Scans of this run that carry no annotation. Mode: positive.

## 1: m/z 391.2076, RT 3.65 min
	[124.083,0.12]
	[171.103,0.10]
	[181.089,0.11]
	[183.085,0.10]
	[209.116,0.10]
	[220.105,0.09]
	[232.090,0.13]
	[242.099,0.09]
	[245.143,0.21]
	[248.986,0.11]
	[319.085,0.09]
	[333.169,0.09]
	[345.137,0.09]
	[369.149,0.12]
	[371.142,0.12]
	[371.214,0.09]
	[373.198,0.17]
	[391.207,1.00]

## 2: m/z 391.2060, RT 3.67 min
	[105.070,0.15]
	[109.101,0.16]
	[137.162,0.17]
	[175.075,0.15]
	[187.038,0.15]
	[225.046,0.15]
	[233.106,0.15]
	[246.159,0.18]
	[247.223,0.22]
	[289.066,0.19]
	[297.153,0.16]
	[319.188,0.15]
	[333.120,0.16]
	[345.212,0.17]
	[370.091,0.19]
	[389.197,0.25]
	[389.251,0.28]
	[391.210,1.00]

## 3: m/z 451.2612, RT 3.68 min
	[123.076,0.11]
	[176.091,0.11]
	[199.152,0.12]
	[223.001,0.13]
	[227.112,0.14]
	[230.096,0.12]
	[250.153,0.14]
	[263.143,0.13]
	[270.102,0.13]
	[385.105,0.14]
	[394.241,0.14]
	[430.222,0.11]
	[433.261,0.11]
	[435.234,0.11]
	[441.132,0.11]
	[449.213,0.30]
	[449.243,0.41]
	[451.265,1.00]

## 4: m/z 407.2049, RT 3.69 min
	[98.974,0.09]
	[184.847,0.09]
	[235.092,0.09]
	[251.096,0.09]
	[251.123,0.32]
	[255.091,0.08]
	[284.124,0.09]
	[293.135,0.23]
	[310.180,0.10]
	[311.040,0.11]
	[363.174,0.09]
	[379.712,0.10]
	[389.188,0.12]
	[396.086,0.12]
	[405.190,0.09]
	[405.231,0.14]
	[405.259,0.09]
	[407.204,1.00]

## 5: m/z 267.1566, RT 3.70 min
	[97.062,0.14]
	[122.097,0.15]
	[123.043,0.15]
	[147.121,0.16]
	[152.075,0.08]
	[160.989,0.14]
	[162.092,0.20]
	[175.147,0.17]
	[181.036,0.23]
	[207.082,0.14]
	[226.107,0.26]
	[233.111,0.18]
	[244.095,0.16]
	[247.098,0.18]
	[249.135,0.14]
	[249.184,0.12]
	[258.115,0.16]
	[267.155,1.00]

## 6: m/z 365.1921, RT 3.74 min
	[99.041,0.20]
	[121.105,0.21]
	[195.098,1.00]
	[197.081,0.20]
	[217.146,0.31]
	[230.093,0.21]
	[237.111,0.26]
	[238.078,0.22]
	[245.105,0.22]
	[270.125,0.27]
	[271.186,0.21]
	[305.112,0.21]
	[308.149,0.22]
	[334.139,0.21]
	[347.169,0.22]
	[363.177,0.28]
	[363.208,0.21]
	[365.192,0.93]

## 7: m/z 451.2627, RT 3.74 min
	[123.041,0.16]
	[163.037,0.14]
	[179.016,0.14]
	[193.015,0.16]
	[194.126,0.14]
	[246.150,0.18]
	[295.155,0.15]
	[307.178,0.15]
	[319.071,0.15]
	[332.183,0.14]
	[355.188,0.15]
	[393.230,0.17]
	[399.168,0.20]
	[413.198,0.19]
	[417.232,0.14]
	[435.269,0.24]
	[449.253,0.65]
	[451.265,1.00]

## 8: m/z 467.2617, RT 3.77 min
	[111.040,0.27]
	[151.118,0.34]
	[191.107,0.33]
	[193.006,0.27]
	[233.111,0.29]
	[265.143,0.50]
	[295.117,0.36]
	[313.084,0.29]
	[318.654,0.31]
	[323.182,0.28]
	[325.182,0.27]
	[345.100,0.30]
	[363.173,0.29]
	[405.170,0.31]
	[420.231,0.28]
	[429.248,0.34]
	[447.264,0.34]
	[465.242,1.00]

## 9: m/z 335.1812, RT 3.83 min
	[99.043,0.08]
	[147.079,0.08]
	[155.053,0.09]
	[175.067,0.06]
	[175.149,0.07]
	[177.054,0.07]
	[201.080,0.07]
	[206.000,0.07]
	[250.099,0.08]
	[273.118,0.07]
	[289.015,0.07]
	[291.087,0.07]
	[320.092,0.09]
	[321.098,0.06]
	[325.161,0.08]
	[333.164,0.08]
	[333.211,0.07]
	[335.183,1.00]

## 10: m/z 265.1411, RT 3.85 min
	[93.068,0.18]
	[161.130,0.18]
	[167.069,0.21]
	[181.116,0.18]
	[188.110,0.26]
	[202.043,0.21]
	[202.063,0.18]
	[208.086,0.19]
	[209.998,0.21]
	[213.056,0.22]
	[221.089,0.27]
	[225.048,0.22]
	[245.135,0.18]
	[246.075,0.21]
	[247.126,0.25]
	[248.948,0.21]
	[249.064,0.29]
	[265.142,1.00]

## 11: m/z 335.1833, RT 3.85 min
	[135.078,0.07]
	[154.024,0.09]
	[163.050,0.08]
	[169.109,0.09]
	[176.144,0.08]
	[211.073,0.08]
	[213.117,0.07]
	[235.085,0.09]
	[255.072,0.07]
	[265.098,0.07]
	[275.099,0.08]
	[275.126,0.09]
	[283.138,0.07]
	[288.112,0.08]
	[320.092,0.07]
	[333.185,0.07]
	[333.192,0.09]
	[335.185,1.00]

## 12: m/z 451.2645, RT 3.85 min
	[99.079,0.25]
	[109.066,0.23]
	[111.086,0.21]
	[153.066,0.22]
	[195.104,0.21]
	[211.125,0.21]
	[216.137,0.22]
	[217.104,0.22]
	[223.100,0.19]
	[225.108,0.43]
	[251.124,0.27]
	[309.157,0.22]
	[367.094,0.20]
	[414.308,0.25]
	[417.256,0.26]
	[448.720,0.21]
	[449.249,0.53]
	[451.265,1.00]

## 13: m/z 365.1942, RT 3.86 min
	[137.043,0.25]
	[166.113,0.26]
	[167.064,0.33]
	[193.131,0.30]
	[196.087,0.30]
	[251.165,0.25]
	[269.072,0.25]
	[287.082,0.31]
	[290.062,0.34]
	[329.159,0.29]
	[347.176,0.27]
	[354.164,0.27]
	[354.213,0.26]
	[363.110,0.25]
	[363.138,0.33]
	[363.185,0.71]
	[363.216,0.62]
	[365.193,1.00]

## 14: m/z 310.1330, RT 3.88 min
	[95.086,0.52]
	[121.107,0.62]
	[161.067,0.83]
	[161.130,0.52]
	[181.070,0.65]
	[181.140,0.58]
	[190.120,0.62]
	[209.084,0.62]
	[211.082,0.54]
	[223.138,0.56]
	[226.023,0.54]
	[246.153,0.62]
	[291.203,0.56]
	[293.215,0.58]
	[294.246,0.60]
	[298.167,0.71]
	[303.118,0.77]
	[310.130,1.00]

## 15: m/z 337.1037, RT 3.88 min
	[135.117,0.21]
	[153.125,0.19]
	[155.111,0.17]
	[167.069,0.18]
	[183.089,0.18]
	[193.015,0.19]
	[195.098,0.22]
	[201.164,0.16]
	[206.069,0.27]
	[231.142,0.16]
	[247.145,0.25]
	[264.175,0.18]
	[266.953,0.16]
	[287.116,0.17]
	[318.217,0.18]
	[335.183,0.31]
	[335.220,0.18]
	[337.106,1.00]

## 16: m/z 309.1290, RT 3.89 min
	[99.046,0.17]
	[101.063,0.17]
	[113.098,0.25]
	[125.053,0.17]
	[128.113,0.17]
	[165.090,0.16]
	[173.047,0.19]
	[223.135,0.22]
	[235.128,0.16]
	[237.087,0.16]
	[247.110,0.19]
	[255.173,0.19]
	[263.130,0.15]
	[264.168,0.15]
	[271.098,0.19]
	[291.155,0.22]
	[307.195,0.32]
	[309.132,1.00]

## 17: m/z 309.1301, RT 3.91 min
	[126.097,0.23]
	[139.006,0.24]
	[153.083,0.25]
	[161.080,0.18]
	[165.096,0.21]
	[175.131,0.20]
	[182.128,0.18]
	[193.120,0.23]
	[205.132,0.18]
	[211.071,0.22]
	[250.118,0.24]
	[273.191,0.22]
	[289.161,0.18]
	[291.113,0.18]
	[291.142,0.22]
	[298.174,0.32]
	[307.168,0.19]
	[309.129,1.00]

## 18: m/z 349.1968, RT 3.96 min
	[85.065,0.13]
	[107.080,0.11]
	[123.043,0.12]
	[125.095,0.13]
	[133.090,0.17]
	[163.111,0.18]
	[175.068,0.16]
	[176.081,0.11]
	[193.114,0.13]
	[207.096,0.12]
	[222.059,0.15]
	[222.082,0.12]
	[235.086,0.13]
	[301.100,0.13]
	[317.156,0.13]
	[331.150,0.11]
	[347.183,0.16]
	[349.199,1.00]

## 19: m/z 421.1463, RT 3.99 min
	[123.042,0.18]
	[165.088,0.20]
	[167.066,0.19]
	[207.059,0.17]
	[217.136,0.19]
	[231.045,0.17]
	[243.116,0.18]
	[252.163,0.20]
	[261.103,0.19]
	[262.123,0.18]
	[335.133,0.18]
	[353.137,0.17]
	[363.217,0.18]
	[396.125,0.21]
	[407.236,0.18]
	[419.199,0.23]
	[419.238,1.00]
	[421.148,0.28]

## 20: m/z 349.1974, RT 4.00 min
	[85.038,0.27]
	[93.074,0.27]
	[95.086,0.36]
	[97.064,0.23]
	[111.120,0.33]
	[146.019,0.24]
	[161.062,0.24]
	[175.072,0.23]
	[175.112,0.23]
	[190.106,0.22]
	[191.104,0.26]
	[215.005,0.25]
	[227.111,0.31]
	[290.231,0.23]
	[291.137,0.33]
	[333.202,0.28]
	[347.186,0.26]
	[349.195,1.00]

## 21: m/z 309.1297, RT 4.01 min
	[85.062,0.16]
	[97.056,0.17]
	[109.068,0.21]
	[113.097,0.15]
	[117.073,0.21]
	[126.099,0.20]
	[131.090,0.17]
	[175.152,0.19]
	[177.094,0.17]
	[190.112,0.15]
	[193.086,0.18]
	[227.161,0.23]
	[228.166,0.19]
	[242.126,0.22]
	[243.091,0.21]
	[300.133,0.20]
	[307.145,0.39]
	[309.132,1.00]

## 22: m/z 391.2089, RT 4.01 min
	[123.041,0.24]
	[149.093,0.22]
	[193.164,0.29]
	[200.100,0.28]
	[213.126,0.20]
	[229.136,0.25]
	[240.113,0.28]
	[261.095,0.35]
	[284.174,0.22]
	[291.186,0.22]
	[306.145,0.29]
	[326.206,0.25]
	[362.051,0.25]
	[378.106,0.28]
	[389.198,0.24]
	[389.238,0.32]
	[389.286,0.23]
	[391.209,1.00]

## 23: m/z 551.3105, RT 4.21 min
	[166.100,0.29]
	[195.098,0.27]
	[201.127,0.27]
	[237.111,0.29]
	[251.126,0.27]
	[259.153,0.33]
	[293.150,0.28]
	[294.167,0.27]
	[295.220,0.27]
	[321.173,0.28]
	[327.114,0.27]
	[331.084,0.32]
	[335.180,0.32]
	[337.200,0.34]
	[349.197,0.29]
	[549.300,0.51]
	[549.348,0.30]
	[551.317,1.00]

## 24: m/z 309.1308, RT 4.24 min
	[99.044,0.11]
	[99.115,0.14]
	[123.083,0.11]
	[163.136,0.13]
	[167.105,0.15]
	[189.969,0.12]
	[211.168,0.12]
	[229.048,0.11]
	[230.114,0.13]
	[237.047,0.14]
	[263.104,0.12]
	[267.164,0.14]
	[272.154,0.13]
	[273.128,0.12]
	[291.150,0.16]
	[291.196,0.21]
	[300.133,0.11]
	[309.131,1.00]

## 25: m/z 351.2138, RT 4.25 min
	[101.058,0.18]
	[111.080,0.16]
	[149.103,0.18]
	[159.099,0.17]
	[165.085,0.18]
	[177.139,0.18]
	[187.109,0.16]
	[190.060,0.23]
	[225.040,0.16]
	[228.130,0.18]
	[239.032,0.17]
	[269.176,0.19]
	[293.860,0.16]
	[313.263,0.16]
	[315.180,0.18]
	[332.997,0.18]
	[349.201,0.22]
	[351.209,1.00]

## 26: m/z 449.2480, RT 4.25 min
	[99.046,0.21]
	[213.103,0.24]
	[227.142,0.19]
	[245.132,0.25]
	[268.125,0.18]
	[284.846,0.19]
	[315.194,0.20]
	[332.154,0.20]
	[386.118,0.21]
	[391.202,0.28]
	[404.108,0.21]
	[419.240,0.25]
	[431.127,0.22]
	[431.247,0.18]
	[433.255,0.27]
	[447.233,0.22]
	[447.272,0.27]
	[449.246,1.00]

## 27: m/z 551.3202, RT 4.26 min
	[80.949,0.25]
	[131.074,0.24]
	[149.045,0.24]
	[184.072,0.42]
	[211.111,0.28]
	[231.072,0.25]
	[237.102,0.27]
	[255.037,0.24]
	[286.071,0.28]
	[319.117,0.29]
	[335.182,0.40]
	[359.076,0.25]
	[472.200,0.25]
	[491.265,0.31]
	[513.276,0.25]
	[535.295,0.31]
	[549.366,0.28]
	[551.323,1.00]

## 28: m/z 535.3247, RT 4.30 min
	[159.092,0.15]
	[176.081,0.17]
	[238.164,0.16]
	[271.104,0.17]
	[291.159,0.14]
	[305.128,0.16]
	[337.112,0.14]
	[338.177,0.16]
	[363.076,0.14]
	[391.167,0.18]
	[431.128,0.15]
	[446.693,0.15]
	[487.354,0.15]
	[517.259,0.20]
	[519.325,0.15]
	[533.282,0.25]
	[533.312,0.39]
	[535.326,1.00]

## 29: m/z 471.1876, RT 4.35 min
	[125.095,0.13]
	[182.093,0.13]
	[210.056,0.13]
	[219.104,0.13]
	[227.121,0.20]
	[245.068,0.26]
	[245.097,0.13]
	[245.142,0.14]
	[261.054,0.13]
	[263.079,0.40]
	[265.121,0.13]
	[267.126,0.16]
	[298.084,0.15]
	[301.093,0.32]
	[319.108,0.22]
	[462.723,0.18]
	[469.267,0.17]
	[471.190,1.00]

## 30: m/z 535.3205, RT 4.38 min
	[111.078,0.33]
	[121.067,0.28]
	[191.106,0.33]
	[209.064,0.28]
	[217.140,0.27]
	[223.144,0.27]
	[227.131,0.32]
	[232.106,0.29]
	[235.058,0.37]
	[243.067,0.28]
	[291.155,0.29]
	[325.801,0.34]
	[333.162,0.33]
	[350.165,0.27]
	[383.259,0.30]
	[503.358,0.32]
	[527.193,0.28]
	[533.302,1.00]

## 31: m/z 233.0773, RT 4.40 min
	[95.082,0.23]
	[153.086,0.24]
	[156.057,0.21]
	[167.030,0.23]
	[179.024,0.26]
	[183.078,0.29]
	[213.100,0.30]
	[214.087,0.29]
	[215.035,0.15]
	[222.080,0.23]
	[233.076,1.00]

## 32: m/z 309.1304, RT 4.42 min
	[93.066,0.25]
	[139.112,0.21]
	[141.097,0.26]
	[165.085,0.21]
	[167.072,0.23]
	[215.137,0.24]
	[232.103,0.26]
	[245.111,0.24]
	[248.066,0.28]
	[249.127,0.27]
	[257.150,0.22]
	[263.150,0.25]
	[267.096,0.26]
	[273.177,0.26]
	[275.205,0.26]
	[290.904,0.25]
	[291.193,0.23]
	[309.128,1.00]

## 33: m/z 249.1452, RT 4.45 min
	[115.076,0.21]
	[119.084,0.23]
	[154.992,0.12]
	[159.062,0.19]
	[159.142,0.22]
	[159.980,0.30]
	[170.929,0.12]
	[187.137,0.16]
	[199.079,0.18]
	[207.102,0.12]
	[209.952,0.18]
	[210.024,0.14]
	[215.035,0.20]
	[222.101,0.15]
	[227.965,0.20]
	[237.038,0.20]
	[247.079,0.14]
	[249.148,1.00]

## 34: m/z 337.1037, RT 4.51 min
	[107.087,0.22]
	[197.056,0.27]
	[210.053,0.26]
	[212.098,0.27]
	[214.122,0.28]
	[217.075,0.27]
	[220.114,0.20]
	[220.974,0.21]
	[247.088,0.22]
	[263.080,0.25]
	[295.942,0.20]
	[306.721,0.23]
	[310.019,0.23]
	[317.096,0.28]
	[317.213,0.20]
	[319.120,0.24]
	[335.009,0.23]
	[337.103,1.00]

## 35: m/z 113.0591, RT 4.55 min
	[113.060,1.00]
	[113.121,0.06]
	[113.220,0.02]

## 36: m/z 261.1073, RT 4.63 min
	[84.959,0.23]
	[113.058,0.64]
	[113.095,0.23]
	[167.038,0.26]
	[194.064,0.19]
	[196.125,0.17]
	[245.073,0.26]
	[261.108,1.00]

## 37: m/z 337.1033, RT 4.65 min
	[85.064,0.18]
	[191.039,0.16]
	[195.081,0.18]
	[197.078,0.20]
	[204.101,0.15]
	[229.049,0.14]
	[231.172,0.17]
	[251.058,0.16]
	[255.212,0.13]
	[261.038,0.15]
	[266.127,0.20]
	[300.182,0.13]
	[326.117,0.14]
	[327.154,0.13]
	[335.139,0.13]
	[335.183,0.36]
	[335.224,0.33]
	[337.107,1.00]

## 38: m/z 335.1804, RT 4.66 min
	[109.030,0.25]
	[113.068,0.30]
	[144.114,0.30]
	[174.891,0.25]
	[184.084,0.32]
	[202.964,0.21]
	[237.151,0.28]
	[255.199,0.24]
	[263.079,0.23]
	[265.796,0.22]
	[273.167,0.31]
	[290.894,0.23]
	[298.153,0.23]
	[304.118,0.25]
	[308.173,0.22]
	[316.901,0.23]
	[327.161,0.30]
	[335.183,1.00]

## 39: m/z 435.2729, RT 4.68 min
	[113.057,0.09]
	[171.033,0.11]
	[207.088,0.10]
	[227.070,0.10]
	[273.885,0.09]
	[279.054,0.11]
	[284.083,0.09]
	[295.111,0.10]
	[307.255,0.11]
	[323.146,0.09]
	[338.100,0.11]
	[396.193,0.09]
	[414.081,0.10]
	[415.268,0.11]
	[423.803,0.09]
	[433.217,0.13]
	[433.252,0.10]
	[435.271,1.00]

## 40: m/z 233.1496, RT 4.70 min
	[99.083,0.15]
	[138.148,0.12]
	[191.069,0.06]
	[193.048,0.11]
	[198.139,0.15]
	[207.067,0.09]
	[210.102,0.15]
	[233.151,1.00]

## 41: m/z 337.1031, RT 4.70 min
	[129.089,0.34]
	[159.112,0.24]
	[164.086,0.23]
	[172.084,0.22]
	[179.063,0.22]
	[180.067,0.21]
	[181.086,0.23]
	[184.073,0.26]
	[221.016,0.23]
	[256.176,0.25]
	[263.195,0.25]
	[293.143,0.22]
	[306.145,0.25]
	[317.209,0.22]
	[319.156,0.30]
	[335.181,0.40]
	[335.214,0.32]
	[337.104,1.00]

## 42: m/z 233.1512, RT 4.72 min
	[101.063,0.24]
	[151.937,0.10]
	[173.931,0.13]
	[176.078,0.11]
	[193.993,0.12]
	[207.113,0.16]
	[210.108,0.13]
	[213.918,0.10]
	[214.052,0.07]
	[215.055,0.09]
	[218.094,0.15]
	[222.107,0.17]
	[233.151,1.00]

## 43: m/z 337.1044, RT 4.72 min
	[153.088,0.35]
	[157.061,0.44]
	[179.066,0.47]
	[184.019,0.36]
	[189.109,0.32]
	[205.089,0.45]
	[218.071,0.34]
	[248.122,0.38]
	[275.113,0.31]
	[280.116,0.36]
	[291.153,0.36]
	[298.160,0.32]
	[301.225,0.34]
	[316.015,0.36]
	[317.139,0.42]
	[335.188,0.60]
	[335.221,0.84]
	[337.105,1.00]

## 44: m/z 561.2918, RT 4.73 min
	[123.039,0.56]
	[201.130,0.62]
	[203.092,0.60]
	[213.158,0.67]
	[219.098,0.56]
	[227.130,0.60]
	[231.106,0.60]
	[245.140,0.84]
	[283.983,0.58]
	[374.198,0.71]
	[389.212,0.62]
	[415.111,0.75]
	[415.237,0.58]
	[449.315,0.65]
	[545.711,0.64]
	[559.256,0.60]
	[559.287,1.00]
	[559.321,0.75]

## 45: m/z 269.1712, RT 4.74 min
	[97.095,0.12]
	[107.084,0.13]
	[113.095,0.09]
	[165.070,0.07]
	[173.120,0.09]
	[181.052,0.09]
	[217.192,0.10]
	[223.131,0.59]
	[224.132,0.07]
	[225.037,0.11]
	[235.040,0.10]
	[245.045,0.08]
	[251.199,0.08]
	[255.094,0.08]
	[262.149,0.10]
	[263.040,0.12]
	[267.118,0.09]
	[269.171,1.00]

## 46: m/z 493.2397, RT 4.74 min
	[109.062,0.20]
	[145.103,0.18]
	[151.077,0.15]
	[175.070,0.17]
	[189.040,0.17]
	[234.106,0.17]
	[249.111,0.22]
	[261.060,0.19]
	[262.107,0.16]
	[282.163,0.20]
	[293.232,0.16]
	[353.939,0.17]
	[354.160,0.16]
	[363.208,0.15]
	[413.210,0.16]
	[477.250,0.25]
	[491.281,0.20]
	[493.243,1.00]

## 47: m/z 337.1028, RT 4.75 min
	[127.074,0.24]
	[129.098,0.28]
	[143.107,0.27]
	[148.028,0.22]
	[176.097,0.26]
	[185.088,0.22]
	[187.112,0.28]
	[199.065,0.30]
	[248.113,0.26]
	[268.060,0.23]
	[283.084,0.26]
	[305.164,0.22]
	[305.372,0.21]
	[306.170,0.29]
	[314.149,0.28]
	[319.163,0.23]
	[335.217,0.83]
	[337.107,1.00]

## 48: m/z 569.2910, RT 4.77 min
	[105.056,0.12]
	[125.095,0.19]
	[181.102,0.11]
	[245.139,0.15]
	[249.132,0.12]
	[252.125,0.11]
	[295.141,0.11]
	[335.191,0.14]
	[381.192,0.13]
	[414.766,0.10]
	[437.219,0.12]
	[494.758,0.11]
	[527.092,0.12]
	[549.311,0.11]
	[557.375,0.11]
	[567.254,0.12]
	[567.324,0.22]
	[569.296,1.00]

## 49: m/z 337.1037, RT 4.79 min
	[127.083,0.22]
	[187.030,0.20]
	[191.141,0.19]
	[195.031,0.18]
	[218.094,0.17]
	[227.100,0.17]
	[237.087,0.20]
	[247.082,0.15]
	[256.122,0.20]
	[261.080,0.17]
	[263.179,0.23]
	[278.037,0.19]
	[293.215,0.18]
	[308.219,0.16]
	[321.219,0.23]
	[326.160,0.15]
	[335.179,0.16]
	[337.104,1.00]

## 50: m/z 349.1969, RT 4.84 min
	[93.068,0.25]
	[111.082,0.24]
	[173.089,0.25]
	[183.096,0.23]
	[229.160,0.20]
	[235.085,0.52]
	[241.154,0.22]
	[250.080,0.26]
	[251.133,0.30]
	[288.213,0.24]
	[290.143,0.20]
	[307.137,0.31]
	[308.173,0.28]
	[318.093,0.21]
	[321.117,0.25]
	[326.142,0.21]
	[343.198,0.19]
	[349.196,1.00]

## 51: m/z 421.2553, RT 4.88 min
	[127.110,0.27]
	[222.041,0.33]
	[255.059,0.31]
	[256.135,0.29]
	[263.133,0.26]
	[274.103,0.27]
	[289.242,0.28]
	[293.089,0.25]
	[297.115,0.34]
	[307.188,0.24]
	[321.169,0.29]
	[368.262,0.24]
	[385.199,0.35]
	[395.206,0.29]
	[401.016,0.34]
	[411.706,0.27]
	[419.242,0.53]
	[421.251,1.00]

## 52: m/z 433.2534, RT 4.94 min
	[127.074,0.33]
	[133.065,0.86]
	[134.072,0.40]
	[179.840,0.30]
	[195.101,0.46]
	[227.058,0.36]
	[277.171,0.37]
	[279.126,0.35]
	[281.104,0.41]
	[291.159,0.36]
	[293.135,0.31]
	[297.130,0.75]
	[298.134,0.32]
	[395.706,0.31]
	[399.180,0.43]
	[417.737,0.37]
	[424.685,0.35]
	[433.256,1.00]

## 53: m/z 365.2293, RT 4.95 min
	[161.135,0.17]
	[163.075,0.25]
	[177.049,0.18]
	[180.110,0.17]
	[193.120,0.23]
	[213.033,0.17]
	[237.108,0.21]
	[249.109,0.16]
	[251.124,0.24]
	[263.079,0.17]
	[263.189,0.22]
	[275.195,0.17]
	[323.003,0.18]
	[323.161,0.24]
	[345.219,0.20]
	[359.008,0.21]
	[363.227,0.25]
	[365.228,1.00]

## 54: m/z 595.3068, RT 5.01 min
	[137.097,0.24]
	[163.111,0.26]
	[184.073,0.24]
	[215.143,0.25]
	[241.081,0.29]
	[247.135,0.25]
	[309.129,0.37]
	[375.058,0.24]
	[407.207,0.34]
	[419.733,0.25]
	[484.255,0.29]
	[490.312,0.28]
	[518.750,0.29]
	[528.323,0.25]
	[577.139,0.31]
	[593.331,0.48]
	[593.758,0.29]
	[595.307,1.00]

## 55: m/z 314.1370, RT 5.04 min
	[109.103,0.27]
	[123.078,0.23]
	[125.091,0.25]
	[149.061,0.38]
	[157.086,0.28]
	[173.133,0.23]
	[177.023,0.25]
	[189.108,0.50]
	[195.131,0.34]
	[227.060,0.43]
	[231.053,0.77]
	[245.072,0.45]
	[249.064,0.29]
	[263.080,1.00]
	[264.086,0.33]
	[293.146,0.36]
	[305.132,0.28]
	[314.138,0.86]

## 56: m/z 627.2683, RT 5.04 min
	[111.082,0.13]
	[181.120,0.14]
	[227.057,0.35]
	[227.130,0.28]
	[245.066,0.39]
	[246.084,0.16]
	[263.075,0.14]
	[283.084,0.20]
	[284.160,0.14]
	[439.166,0.28]
	[440.715,0.15]
	[453.186,0.20]
	[457.183,0.27]
	[476.976,0.17]
	[539.208,0.15]
	[616.566,0.15]
	[625.316,0.14]
	[627.268,1.00]

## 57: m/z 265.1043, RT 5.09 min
	[134.070,0.28]
	[169.116,0.22]
	[211.087,0.21]
	[214.022,0.17]
	[221.075,0.19]
	[223.146,0.30]
	[239.876,0.05]
	[257.047,0.28]
	[265.102,1.00]

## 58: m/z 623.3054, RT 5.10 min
	[209.075,0.14]
	[227.134,0.18]
	[246.147,0.12]
	[248.103,0.11]
	[257.145,0.12]
	[265.146,0.13]
	[290.150,0.13]
	[307.141,0.11]
	[405.282,0.11]
	[413.979,0.11]
	[425.719,0.13]
	[435.197,0.16]
	[437.214,0.13]
	[447.267,0.11]
	[529.046,0.11]
	[583.399,0.13]
	[621.275,0.14]
	[623.305,1.00]

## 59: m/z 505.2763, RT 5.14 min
	[175.993,0.26]
	[189.073,0.24]
	[189.128,0.24]
	[210.113,0.30]
	[230.044,0.25]
	[259.152,0.26]
	[277.197,0.37]
	[317.174,0.44]
	[318.171,0.28]
	[408.186,0.35]
	[424.217,0.44]
	[437.036,0.34]
	[457.273,0.44]
	[461.229,0.28]
	[503.249,0.45]
	[503.303,0.30]
	[503.310,0.36]
	[505.278,1.00]

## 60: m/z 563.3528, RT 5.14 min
	[143.093,0.29]
	[194.062,0.26]
	[209.047,0.23]
	[223.102,0.23]
	[309.205,0.24]
	[355.218,0.48]
	[388.179,0.25]
	[399.123,0.29]
	[403.208,0.41]
	[406.140,0.30]
	[445.234,0.32]
	[446.255,0.29]
	[455.065,0.31]
	[467.296,0.28]
	[479.297,0.27]
	[497.046,0.29]
	[561.348,0.35]
	[563.353,1.00]

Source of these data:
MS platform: maXis
Study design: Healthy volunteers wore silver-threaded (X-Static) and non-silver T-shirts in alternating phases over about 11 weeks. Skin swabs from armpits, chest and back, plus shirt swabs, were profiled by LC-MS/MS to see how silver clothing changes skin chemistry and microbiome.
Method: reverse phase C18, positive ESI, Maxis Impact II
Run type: blank
Data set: Lululemon clothes study
